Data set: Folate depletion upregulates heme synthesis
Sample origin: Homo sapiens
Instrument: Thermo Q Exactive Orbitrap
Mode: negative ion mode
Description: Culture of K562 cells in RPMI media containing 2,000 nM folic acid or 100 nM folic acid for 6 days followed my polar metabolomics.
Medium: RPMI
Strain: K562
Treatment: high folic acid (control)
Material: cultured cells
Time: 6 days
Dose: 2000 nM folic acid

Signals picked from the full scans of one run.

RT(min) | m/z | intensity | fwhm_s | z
8.58 | 241.060 | 8.9e4 | 6 | -
8.58 | 347.103 | 8.9e4 | 11 | -
8.58 | 305.015 | 8.8e4 | 6 | -
8.60 | 286.912 | 2.1e5 | 6 | -
8.62 | 275.053 | 8.3e5 | 12 | -
8.62 | 170.009 | 8.0e5 | 17 | -
8.62 | 218.067 | 5.3e5 | 13 | -
8.62 | 116.035 | 4.8e5 | 13 | -
8.62 | 223.046 | 4.5e5 | 16 | -
8.62 | 187.025 | 4.4e5 | 19 | -
8.62 | 144.030 | 3.0e5 | 11 | -
8.62 | 170.833 | 2.7e5 | 9 | -
8.62 | 186.041 | 2.1e5 | 13 | -
8.62 | 239.077 | 2.0e5 | 10 | -
8.62 | 154.023 | 1.9e5 | 21 | -
8.62 | 111.009 | 1.8e5 | 13 | -
8.62 | 151.051 | 1.2e5 | 9 | -
8.62 | 417.096 | 1.1e5 | 6 | -
8.62 | 303.083 | 1.0e5 | 9 | -
8.62 | 339.057 | 9.4e4 | 6 | -
8.62 | 294.993 | 9.1e4 | 4 | -
8.62 | 462.128 | 8.7e4 | 6 | -
8.62 | 287.041 | 8.6e4 | 11 | -
8.64 | 439.148 | 5.7e5 | 12 | 1
8.64 | 277.057 | 1.8e5 | 9 | -
8.64 | 375.093 | 1.0e5 | 9 | -
8.64 | 385.066 | 9.1e4 | 6 | -
8.64 | 265.056 | 8.5e4 | 11 | -
8.65 | 379.069 | 9.1e5 | 8 | 1
8.65 | 298.057 | 7.1e5 | 17 | 1
8.65 | 242.030 | 6.3e5 | 16 | -
8.65 | 220.046 | 6.2e5 | 9 | -
8.65 | 542.099 | 4.3e5 | 6 | 1
8.65 | 291.035 | 3.3e5 | 10 | -
8.65 | 262.057 | 3.0e5 | 12 | -
8.65 | 126.019 | 3.0e5 | 17 | -
8.65 | 156.030 | 2.9e5 | 15 | -
8.65 | 300.036 | 2.7e5 | 12 | -
8.65 | 270.038 | 2.6e5 | 6 | -
8.65 | 289.056 | 2.3e5 | 5 | -
8.65 | 243.051 | 2.3e5 | 11 | -
8.65 | 366.109 | 2.3e5 | 5 | -
8.65 | 235.046 | 2.3e5 | 5 | -
8.65 | 319.007 | 2.2e5 | 6 | -
8.65 | 391.032 | 2.2e5 | 5 | -
8.65 | 221.030 | 2.2e5 | 9 | -
8.65 | 241.035 | 2.1e5 | 12 | -
8.65 | 283.029 | 2.0e5 | 9 | -
8.65 | 259.046 | 1.9e5 | 11 | -
8.65 | 317.051 | 1.8e5 | 6 | -
8.65 | 274.057 | 1.8e5 | 12 | -
8.65 | 347.074 | 1.8e5 | 8 | -
8.65 | 193.024 | 1.7e5 | 13 | -
8.65 | 333.046 | 1.7e5 | 10 | -
8.65 | 369.013 | 1.6e5 | 13 | -
8.65 | 352.078 | 1.4e5 | 14 | -
8.65 | 254.043 | 1.4e5 | 4 | -
8.65 | 226.036 | 1.4e5 | 5 | -
8.65 | 231.051 | 1.4e5 | 7 | -
8.65 | 243.014 | 1.1e5 | 17 | -
8.65 | 253.056 | 1.1e5 | 6 | -
8.65 | 221.067 | 1.1e5 | 14 | -
8.65 | 383.027 | 1.1e5 | 13 | -
8.65 | 466.105 | 1.0e5 | 6 | -
8.65 | 294.082 | 9.9e4 | 6 | -
8.65 | 254.031 | 9.6e4 | 9 | -
8.65 | 399.068 | 9.6e4 | 9 | -
8.65 | 409.987 | 9.1e4 | 5 | -
8.65 | 364.118 | 8.6e4 | 9 | -
8.67 | 302.051 | 3.1e5 | 17 | -
8.67 | 343.031 | 2.9e5 | 9 | -
8.67 | 503.142 | 2.1e5 | 6 | 1
8.67 | 467.102 | 1.8e5 | 5 | -
8.69 | 267.025 | 8.8e5 | 14 | 1
8.69 | 249.042 | 8.3e5 | 10 | 1
8.69 | 494.095 | 4.1e5 | 15 | 1
8.69 | 229.035 | 3.7e5 | 15 | 1
8.69 | 319.030 | 3.5e5 | 17 | 1
8.69 | 279.073 | 3.3e5 | 7 | -
8.69 | 261.061 | 3.3e5 | 13 | -
8.69 | 357.049 | 2.6e5 | 33 | 1
8.69 | 326.051 | 2.4e5 | 11 | 1
8.69 | 183.030 | 2.4e5 | 15 | -
8.69 | 305.051 | 2.3e5 | 14 | -
8.69 | 419.066 | 2.0e5 | 9 | -
8.69 | 261.077 | 1.9e5 | 9 | -
8.69 | 278.041 | 1.7e5 | 12 | -
8.69 | 154.015 | 1.7e5 | 11 | -
8.69 | 255.014 | 1.5e5 | 12 | -
8.69 | 247.045 | 1.4e5 | 20 | -
8.69 | 135.042 | 1.3e5 | 11 | -
8.69 | 304.067 | 1.2e5 | 15 | -
8.69 | 401.072 | 1.2e5 | 6 | -
8.69 | 257.030 | 1.1e5 | 9 | -
8.69 | 271.009 | 1.1e5 | 9 | -
8.69 | 257.066 | 1.1e5 | 15 | -
8.69 | 261.025 | 1.1e5 | 6 | -
8.69 | 304.048 | 9.8e4 | 7 | -
8.69 | 297.025 | 9.7e4 | 6 | -
8.69 | 346.058 | 8.8e4 | 6 | -
8.69 | 331.031 | 8.7e4 | 9 | -
8.69 | 475.074 | 8.5e4 | 6 | -
8.71 | 248.046 | 2.0e5 | 10 | -
8.72 | 211.025 | 6.6e5 | 24 | -
8.72 | 315.093 | 4.2e5 | 13 | -
8.72 | 197.808 | 3.3e5 | 11 | -
8.72 | 195.811 | 2.5e5 | 13 | -
8.72 | 138.019 | 2.4e5 | 28 | -
8.72 | 227.020 | 1.7e5 | 18 | -
8.72 | 207.051 | 1.6e5 | 26 | -
8.72 | 188.056 | 1.6e5 | 13 | -
8.72 | 224.028 | 1.5e5 | 19 | -
8.72 | 245.958 | 1.3e5 | 5 | -
8.72 | 367.048 | 1.3e5 | 19 | -
8.72 | 350.031 | 1.2e5 | 9 | -
8.72 | 228.015 | 1.2e5 | 10 | -
8.72 | 235.057 | 1.0e5 | 12 | -
8.72 | 374.036 | 9.2e4 | 10 | -
8.74 | 607.134 | 1.2e5 | 10 | -
8.76 | 664.119 | 7.9e5 | 13 | 1
8.76 | 196.025 | 4.8e5 | 17 | -
8.76 | 131.035 | 2.5e5 | 19 | -
8.76 | 331.555 | 2.2e5 | 7 | -
8.76 | 331.071 | 2.1e5 | 12 | -
8.76 | 130.087 | 1.3e5 | 60 | -
8.76 | 609.131 | 1.1e5 | 6 | -
8.76 | 171.030 | 1.1e5 | 17 | -
8.76 | 352.028 | 9.6e4 | 12 | -
8.78 | 607.176 | 1.4e5 | 10 | 1
8.79 | 549.174 | 5.3e5 | 12 | 1
8.79 | 192.988 | 4.6e5 | 21 | -
8.79 | 181.027 | 3.6e5 | 13 | -
8.79 | 241.072 | 2.3e5 | 10 | -
8.79 | 806.281 | 1.8e5 | 11 | -
8.79 | 300.085 | 1.7e5 | 11 | -
8.79 | 249.109 | 1.6e5 | 11 | -
8.79 | 228.965 | 1.5e5 | 14 | -
8.79 | 375.154 | 1.1e5 | 8 | -
8.79 | 387.165 | 1.0e5 | 9 | -
8.79 | 233.154 | 9.3e4 | 19 | -
8.81 | 411.165 | 3.1e5 | 10 | -
8.81 | 649.237 | 9.2e4 | 10 | 1
8.83 | 328.117 | 8.9e5 | 12 | 1
8.83 | 152.996 | 5.6e5 | 13 | -
8.83 | 211.001 | 4.9e5 | 13 | -
8.83 | 382.550 | 4.5e5 | 15 | 2
8.83 | 143.108 | 3.8e5 | 286 | -
8.83 | 316.116 | 3.4e5 | 11 | 1
8.83 | 125.001 | 3.2e5 | 13 | -
8.83 | 436.159 | 3.2e5 | 11 | 1
8.83 | 766.112 | 2.6e5 | 15 | 1
8.83 | 230.019 | 2.1e5 | 11 | -
8.83 | 244.046 | 2.0e5 | 26 | -
8.83 | 302.101 | 2.0e5 | 10 | -
8.83 | 114.056 | 1.8e5 | 34 | -
8.83 | 387.154 | 1.8e5 | 7 | -
8.83 | 213.017 | 1.7e5 | 13 | -
8.83 | 115.040 | 1.4e5 | 32 | -
8.83 | 167.011 | 1.4e5 | 11 | -
8.83 | 513.198 | 1.3e5 | 10 | -
8.83 | 199.170 | 1.3e5 | 56 | -
8.83 | 346.127 | 1.2e5 | 10 | -
8.83 | 182.993 | 1.2e5 | 11 | -
8.87 | 177.040 | 6.1e5 | 13 | -
8.87 | 196.054 | 4.6e5 | 13 | -
8.87 | 274.076 | 1.9e5 | 12 | -
8.87 | 422.143 | 1.9e5 | 9 | 1
8.87 | 294.082 | 1.7e5 | 19 | -
8.87 | 536.100 | 1.7e5 | 11 | -
8.87 | 699.229 | 1.7e5 | 10 | -
8.87 | 258.061 | 1.2e5 | 31 | -
8.87 | 310.114 | 1.1e5 | 14 | -
8.87 | 242.979 | 1.0e5 | 16 | -
8.87 | 101.061 | 1.0e5 | 17 | -
8.87 | 243.062 | 8.5e4 | 21 | -
8.89 | 338.078 | 7.7e5 | 10 | -
8.89 | 369.085 | 5.1e5 | 8 | 1
8.89 | 411.095 | 1.2e5 | 18 | -
8.89 | 368.088 | 1.1e5 | 8 | -
8.90 | 88.040 | 2.9e5 | 17 | -
8.90 | 157.014 | 2.6e5 | 13 | -
8.90 | 98.001 | 1.0e5 | 17 | -
8.90 | 243.027 | 9.8e4 | 16 | -
8.90 | 329.031 | 8.7e4 | 6 | -
8.92 | 330.027 | 2.3e5 | 9 | -
8.94 | 381.085 | 5.1e5 | 15 | -
8.94 | 199.025 | 4.1e5 | 32 | -
8.94 | 295.042 | 2.5e5 | 13 | -
8.94 | 365.053 | 2.5e5 | 12 | -
8.94 | 299.020 | 2.4e5 | 9 | -
8.94 | 111.020 | 1.6e5 | 13 | -
8.94 | 207.002 | 1.5e5 | 11 | -
8.94 | 228.051 | 1.4e5 | 19 | -
8.94 | 380.088 | 1.3e5 | 12 | -
8.94 | 337.058 | 1.0e5 | 11 | -
8.96 | 351.093 | 3.3e5 | 13 | -
8.96 | 373.042 | 1.0e5 | 22 | -
8.97 | 199.036 | 9.0e5 | 17 | 1
8.97 | 351.075 | 8.1e5 | 29 | -
8.97 | 169.014 | 5.4e5 | 22 | -
8.97 | 233.030 | 4.9e5 | 17 | -
8.97 | 344.043 | 4.8e5 | 11 | 1
8.97 | 218.030 | 3.1e5 | 13 | -
8.97 | 379.069 | 3.0e5 | 12 | 1
8.97 | 189.040 | 2.7e5 | 17 | -
8.97 | 145.014 | 2.7e5 | 13 | -
8.97 | 245.041 | 2.2e5 | 13 | -
8.97 | 155.046 | 1.9e5 | 17 | -
8.97 | 393.030 | 1.8e5 | 7 | -
8.97 | 317.062 | 1.8e5 | 11 | -
8.97 | 329.015 | 1.5e5 | 11 | -
8.97 | 336.074 | 1.3e5 | 12 | -
8.97 | 343.047 | 1.1e5 | 6 | -
8.97 | 301.057 | 9.8e4 | 15 | -
8.97 | 269.014 | 9.1e4 | 12 | -
8.97 | 169.025 | 9.0e4 | 15 | -
8.97 | 156.991 | 9.0e4 | 9 | -
8.97 | 287.041 | 8.8e4 | 17 | -
8.97 | 175.036 | 8.7e4 | 9 | -
8.97 | 357.031 | 8.5e4 | 15 | -
8.99 | 425.111 | 2.3e5 | 12 | 1
9.01 | 262.057 | 6.0e5 | 13 | 1
9.01 | 395.100 | 4.1e5 | 11 | 1
9.01 | 293.051 | 3.5e5 | 14 | -
9.01 | 166.998 | 3.0e5 | 19 | -
9.01 | 119.035 | 2.2e5 | 26 | -
9.01 | 362.036 | 1.5e5 | 12 | -
9.01 | 265.056 | 1.2e5 | 18 | -
9.01 | 334.071 | 1.1e5 | 14 | -
9.01 | 307.084 | 1.0e5 | 6 | -
9.01 | 380.101 | 9.1e4 | 10 | -
9.01 | 394.104 | 9.0e4 | 11 | -
9.01 | 297.037 | 9.0e4 | 16 | -
9.03 | 287.052 | 3.1e5 | 12 | -
9.03 | 351.110 | 1.8e5 | 10 | -
9.03 | 275.088 | 1.6e5 | 19 | -
9.03 | 511.128 | 8.8e4 | 11 | -
9.05 | 101.024 | 7.0e5 | 28 | -
9.05 | 179.056 | 6.5e5 | 26 | -
9.05 | 503.142 | 5.7e5 | 11 | 1
9.05 | 192.051 | 5.1e5 | 11 | -
9.05 | 419.067 | 4.4e5 | 11 | 1
9.05 | 366.109 | 3.9e5 | 10 | -
9.05 | 275.053 | 3.6e5 | 7 | -
9.05 | 143.035 | 3.6e5 | 28 | -
9.05 | 321.083 | 3.4e5 | 11 | -
9.05 | 227.031 | 2.7e5 | 10 | -
9.05 | 216.051 | 2.0e5 | 17 | -
9.05 | 168.043 | 2.0e5 | 15 | -
9.05 | 166.054 | 1.9e5 | 54 | -
9.05 | 231.098 | 1.9e5 | 8 | -
9.05 | 204.051 | 1.7e5 | 15 | -
9.05 | 283.029 | 1.6e5 | 16 | -
9.05 | 333.046 | 1.5e5 | 23 | -
9.05 | 321.046 | 1.5e5 | 16 | -
9.05 | 309.047 | 1.5e5 | 18 | -
9.05 | 335.062 | 1.4e5 | 12 | -
9.05 | 264.072 | 1.4e5 | 16 | -
9.05 | 502.146 | 1.3e5 | 12 | -
9.05 | 206.067 | 1.2e5 | 17 | -
9.05 | 149.045 | 1.2e5 | 15 | -
9.05 | 293.069 | 1.1e5 | 13 | -
9.05 | 547.168 | 1.1e5 | 9 | -
9.05 | 115.004 | 1.1e5 | 19 | -
9.05 | 418.071 | 1.0e5 | 12 | -
9.05 | 403.080 | 9.9e4 | 6 | -
9.05 | 102.020 | 9.7e4 | 9 | -
9.05 | 349.089 | 9.4e4 | 13 | -
9.05 | 303.036 | 9.3e4 | 16 | -
9.05 | 277.050 | 9.3e4 | 6 | -
9.05 | 337.041 | 8.7e4 | 13 | -
9.05 | 170.994 | 8.6e4 | 24 | -
9.05 | 388.052 | 8.6e4 | 13 | -
9.05 | 238.007 | 8.6e4 | 14 | -
9.06 | 377.063 | 4.6e5 | 10 | -
9.06 | 343.031 | 3.7e5 | 15 | 1
9.06 | 249.061 | 3.4e5 | 16 | -
9.06 | 274.057 | 3.0e5 | 14 | -
9.06 | 274.020 | 2.8e5 | 7 | -
9.06 | 255.062 | 2.3e5 | 9 | -
9.06 | 235.057 | 1.5e5 | 9 | -
9.06 | 238.035 | 1.3e5 | 12 | -
9.06 | 261.025 | 1.1e5 | 15 | -
9.06 | 289.020 | 1.1e5 | 24 | -
9.06 | 289.067 | 9.8e4 | 10 | -
9.06 | 360.057 | 9.7e4 | 16 | -
9.06 | 289.056 | 8.8e4 | 15 | -
9.08 | 317.051 | 8.4e5 | 11 | 1
9.08 | 161.045 | 5.9e5 | 17 | -
9.08 | 282.061 | 5.8e5 | 12 | 1
9.08 | 248.041 | 5.7e5 | 9 | -
9.08 | 171.041 | 5.5e5 | 11 | -
9.08 | 246.062 | 4.7e5 | 9 | 1
9.08 | 263.041 | 4.2e5 | 14 | -
9.08 | 336.057 | 3.7e5 | 11 | -
9.08 | 290.052 | 3.3e5 | 12 | -
9.08 | 260.041 | 3.2e5 | 15 | -
9.08 | 172.025 | 3.2e5 | 13 | -
9.08 | 842.171 | 3.2e5 | 9 | -
9.08 | 362.073 | 3.2e5 | 13 | 1
9.08 | 407.094 | 3.0e5 | 13 | -
9.08 | 351.057 | 2.9e5 | 10 | -
9.08 | 250.056 | 2.9e5 | 10 | -
9.08 | 159.030 | 2.9e5 | 17 | -
9.08 | 427.100 | 2.9e5 | 9 | 1
9.08 | 306.047 | 2.5e5 | 13 | -
9.08 | 373.053 | 2.3e5 | 10 | -
9.08 | 396.079 | 2.2e5 | 10 | -
9.08 | 184.961 | 2.2e5 | 227 | -
9.08 | 144.030 | 2.0e5 | 22 | -
9.08 | 276.036 | 1.9e5 | 11 | -
9.08 | 234.062 | 1.9e5 | 13 | -
9.08 | 303.083 | 1.8e5 | 13 | -
9.08 | 386.073 | 1.8e5 | 9 | -
9.08 | 417.068 | 1.7e5 | 11 | -
9.08 | 494.096 | 1.7e5 | 17 | -
9.08 | 684.087 | 1.7e5 | 9 | 1
9.08 | 257.041 | 1.6e5 | 14 | -
9.08 | 374.036 | 1.6e5 | 13 | -
9.08 | 285.025 | 1.6e5 | 16 | -
9.08 | 720.063 | 1.5e5 | 9 | -
9.08 | 576.031 | 1.5e5 | 12 | -
9.08 | 73.029 | 1.4e5 | 32 | -
9.08 | 374.073 | 1.4e5 | 17 | -
9.08 | 307.033 | 1.4e5 | 10 | -
9.08 | 562.037 | 1.4e5 | 12 | -
9.08 | 230.030 | 1.4e5 | 13 | -
9.08 | 919.208 | 1.4e5 | 13 | -
9.08 | 323.063 | 1.4e5 | 11 | -
9.08 | 220.046 | 1.4e5 | 15 | -
9.08 | 427.127 | 1.3e5 | 10 | -
9.08 | 401.056 | 1.3e5 | 13 | -
9.08 | 235.046 | 1.3e5 | 16 | -
9.08 | 339.058 | 1.3e5 | 16 | -
9.08 | 176.056 | 1.3e5 | 15 | -
9.08 | 258.025 | 1.3e5 | 11 | -
9.08 | 112.004 | 1.3e5 | 22 | -
9.08 | 241.012 | 1.2e5 | 10 | -
9.08 | 231.014 | 1.2e5 | 9 | -
9.08 | 300.036 | 1.2e5 | 19 | -
9.08 | 87.045 | 1.1e5 | 26 | -
9.08 | 266.088 | 1.1e5 | 14 | -
9.08 | 538.122 | 1.1e5 | 9 | -
9.08 | 392.084 | 1.0e5 | 5 | -
9.08 | 331.031 | 1.0e5 | 18 | -
9.08 | 221.030 | 9.8e4 | 11 | -
9.08 | 276.072 | 9.7e4 | 15 | -
9.08 | 405.058 | 9.4e4 | 9 | -
9.08 | 83.014 | 8.6e4 | 11 | -
9.08 | 273.025 | 8.5e4 | 13 | -
9.10 | 327.036 | 9.8e4 | 43 | -
9.10 | 286.057 | 9.8e4 | 14 | -
9.12 | 304.067 | 8.3e5 | 13 | 1
9.12 | 197.009 | 5.8e5 | 37 | -
9.12 | 165.019 | 4.6e5 | 34 | -
9.12 | 76.970 | 3.0e5 | 463 | -
9.12 | 121.029 | 3.0e5 | 164 | -
9.12 | 297.073 | 2.8e5 | 12 | 1
9.12 | 662.604 | 2.5e5 | 9 | -
9.12 | 698.082 | 2.4e5 | 10 | 1
9.12 | 126.020 | 2.3e5 | 15 | -
9.12 | 171.030 | 2.3e5 | 11 | -
9.12 | 186.041 | 1.8e5 | 13 | -
9.12 | 95.980 | 1.7e5 | 209 | -
9.12 | 257.030 | 1.6e5 | 13 | -
9.12 | 344.062 | 1.4e5 | 24 | -
9.12 | 125.024 | 1.3e5 | 30 | -
9.12 | 184.025 | 1.3e5 | 26 | -
9.12 | 314.052 | 1.3e5 | 13 | -
9.12 | 103.999 | 9.6e4 | 26 | -
9.12 | 239.065 | 8.7e4 | 6 | -
9.14 | 382.104 | 8.0e5 | 7 | -
9.14 | 364.052 | 6.7e5 | 16 | -
9.14 | 320.062 | 2.4e5 | 15 | 1
9.15 | 217.046 | 8.5e5 | 13 | -
9.15 | 338.078 | 7.6e5 | 10 | -
9.15 | 73.569 | 3.8e5 | 15 | -
9.15 | 830.156 | 2.8e5 | 9 | 1
9.15 | 73.568 | 2.5e5 | 15 | -
9.15 | 203.020 | 2.2e5 | 17 | -
9.15 | 369.084 | 1.7e5 | 7 | -
9.15 | 299.025 | 1.7e5 | 7 | -
9.15 | 259.057 | 1.5e5 | 8 | -
9.15 | 248.973 | 1.4e5 | 44 | -
9.15 | 188.020 | 1.4e5 | 26 | -
9.15 | 341.063 | 1.3e5 | 12 | -
9.15 | 200.020 | 1.2e5 | 15 | -
9.15 | 443.121 | 1.2e5 | 8 | -
9.15 | 247.093 | 1.1e5 | 10 | -
9.15 | 220.179 | 9.5e4 | 30 | -
9.15 | 129.092 | 9.1e4 | 58 | -
9.15 | 299.041 | 8.7e4 | 10 | -
9.17 | 398.099 | 2.3e5 | 8 | -
9.19 | 145.067 | 6.7e5 | 11 | -
9.19 | 808.175 | 5.2e5 | 11 | 1
9.19 | 121.041 | 3.5e5 | 17 | -
9.19 | 201.019 | 3.1e5 | 15 | -
9.19 | 402.165 | 2.7e5 | 10 | 1
9.19 | 145.108 | 2.1e5 | 13 | -
9.19 | 329.078 | 1.5e5 | 10 | 1
